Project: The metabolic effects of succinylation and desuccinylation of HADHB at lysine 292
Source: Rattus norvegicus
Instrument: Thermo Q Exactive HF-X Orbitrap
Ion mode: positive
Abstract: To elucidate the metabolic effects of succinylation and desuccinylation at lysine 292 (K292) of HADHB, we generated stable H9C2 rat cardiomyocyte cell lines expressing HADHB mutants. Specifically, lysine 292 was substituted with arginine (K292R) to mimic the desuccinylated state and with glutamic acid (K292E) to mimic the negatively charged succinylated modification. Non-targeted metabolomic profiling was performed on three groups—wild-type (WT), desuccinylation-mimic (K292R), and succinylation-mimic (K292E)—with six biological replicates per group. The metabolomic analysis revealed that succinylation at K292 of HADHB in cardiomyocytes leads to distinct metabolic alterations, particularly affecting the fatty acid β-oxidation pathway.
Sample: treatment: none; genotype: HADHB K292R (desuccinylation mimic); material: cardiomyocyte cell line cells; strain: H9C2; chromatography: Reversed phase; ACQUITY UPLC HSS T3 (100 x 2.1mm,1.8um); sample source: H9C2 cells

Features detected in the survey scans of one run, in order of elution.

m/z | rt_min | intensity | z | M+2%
87.056 | 0.06 | 6.7e5 | - | -
145.097 | 0.08 | 5.9e5 | - | -
80.050 | 0.16 | 8.8e6 | - | -
101.072 | 0.16 | 2.5e6 | - | -
85.077 | 0.16 | 2.2e6 | - | -
236.957 | 0.23 | 6.1e5 | - | -
75.057 | 0.24 | 6.1e5 | - | -
168.123 | 0.27 | 6.0e5 | - | -
80.050 | 0.29 | 9.4e6 | - | -
145.036 | 0.29 | 6.2e5 | - | -
80.050 | 0.33 | 9.7e6 | - | -
125.530 | 0.34 | 5.9e5 | - | -
84.045 | 0.36 | 5.0e6 | - | -
199.039 | 0.36 | 6.0e5 | - | -
84.064 | 0.42 | 4.4e6 | - | -
85.077 | 0.42 | 2.9e6 | - | -
101.072 | 0.42 | 1.6e6 | - | -
75.057 | 0.42 | 7.0e5 | - | -
111.541 | 0.45 | 6.9e5 | - | -
75.058 | 0.47 | 6.4e5 | - | -
116.002 | 0.48 | 7.9e5 | - | -
106.539 | 0.48 | 6.8e5 | - | -
195.101 | 0.51 | 6.1e5 | - | -
80.050 | 0.52 | 9.1e6 | - | -
257.021 | 0.53 | 6.3e5 | - | -
109.045 | 0.56 | 7.7e5 | - | -
118.049 | 0.56 | 6.1e5 | - | -
82.538 | 0.58 | 9.9e6 | - | -
75.064 | 0.58 | 6.3e6 | - | -
142.035 | 0.58 | 4.2e6 | - | -
184.046 | 0.58 | 3.4e6 | - | -
124.024 | 0.58 | 2.3e6 | - | -
100.025 | 0.58 | 1.9e6 | - | -
215.994 | 0.58 | 1.8e6 | - | -
156.978 | 0.58 | 1.5e6 | - | -
83.038 | 0.58 | 1.2e6 | - | -
82.014 | 0.58 | 1.1e6 | - | -
88.510 | 0.58 | 8.7e5 | - | -
171.990 | 0.58 | 7.0e5 | - | -
128.951 | 0.58 | 6.8e5 | - | -
186.043 | 0.58 | 5.9e5 | - | -
123.041 | 0.60 | 6.1e6 | - | -
229.099 | 0.60 | 5.3e6 | 3 | -
132.077 | 0.60 | 3.8e6 | - | -
95.044 | 0.60 | 3.6e6 | - | -
343.144 | 0.60 | 2.6e6 | - | -
94.546 | 0.60 | 2.4e6 | - | -
458.703 | 0.60 | 1.8e6 | - | -
377.675 | 0.60 | 1.8e6 | - | -
83.536 | 0.60 | 1.7e6 | - | -
225.072 | 0.60 | 1.4e6 | - | -
158.785 | 0.60 | 1.4e6 | - | -
109.597 | 0.60 | 1.3e6 | - | -
158.166 | 0.60 | 1.2e6 | - | -
125.038 | 0.60 | 1.1e6 | - | -
141.051 | 0.60 | 1.0e6 | - | -
90.948 | 0.60 | 7.5e5 | - | -
196.017 | 0.60 | 6.0e5 | - | -
145.607 | 0.61 | 1.4e6 | - | -
278.954 | 0.62 | 8.4e6 | - | -
135.003 | 0.62 | 5.3e6 | - | -
524.962 | 0.62 | 4.7e6 | - | -
299.009 | 0.62 | 4.5e6 | - | -
200.765 | 0.62 | 3.7e6 | - | -
132.987 | 0.62 | 2.3e6 | - | -
234.181 | 0.62 | 1.1e6 | - | -
239.161 | 0.63 | 7.9e6 | - | -
140.068 | 0.63 | 4.5e6 | - | -
156.042 | 0.63 | 3.2e6 | - | -
205.438 | 0.63 | 3.1e6 | - | -
181.083 | 0.63 | 2.6e6 | - | -
654.968 | 0.63 | 1.8e6 | - | -
130.086 | 0.65 | 4.3e6 | - | -
239.089 | 0.65 | 3.1e6 | - | -
325.160 | 0.65 | 1.8e6 | - | -
199.094 | 0.65 | 1.4e6 | - | -
769.003 | 0.66 | 8.8e6 | - | -
254.983 | 0.66 | 8.3e6 | - | -
851.009 | 0.66 | 7.2e6 | - | -
925.530 | 0.66 | 7.2e6 | - | -
75.444 | 0.66 | 7.1e6 | - | -
933.008 | 0.66 | 6.0e6 | - | -
191.076 | 0.66 | 5.0e6 | - | -
84.555 | 0.66 | 4.2e6 | - | -
108.248 | 0.66 | 4.2e6 | - | -
582.992 | 0.66 | 4.1e6 | - | -
418.989 | 0.66 | 3.9e6 | - | -
75.447 | 0.66 | 3.8e6 | - | -
156.077 | 0.66 | 3.3e6 | - | -
108.253 | 0.66 | 3.1e6 | - | -
93.667 | 0.66 | 3.0e6 | - | -
204.968 | 0.66 | 3.0e6 | - | -
237.146 | 0.66 | 2.9e6 | - | -
336.986 | 0.66 | 2.8e6 | - | -
133.097 | 0.66 | 2.6e6 | - | -
191.104 | 0.66 | 2.6e6 | - | -
128.754 | 0.66 | 2.5e6 | - | -
209.114 | 0.66 | 1.6e6 | - | -
217.048 | 0.67 | 9.4e6 | 1 | -
467.104 | 0.67 | 4.4e6 | - | -
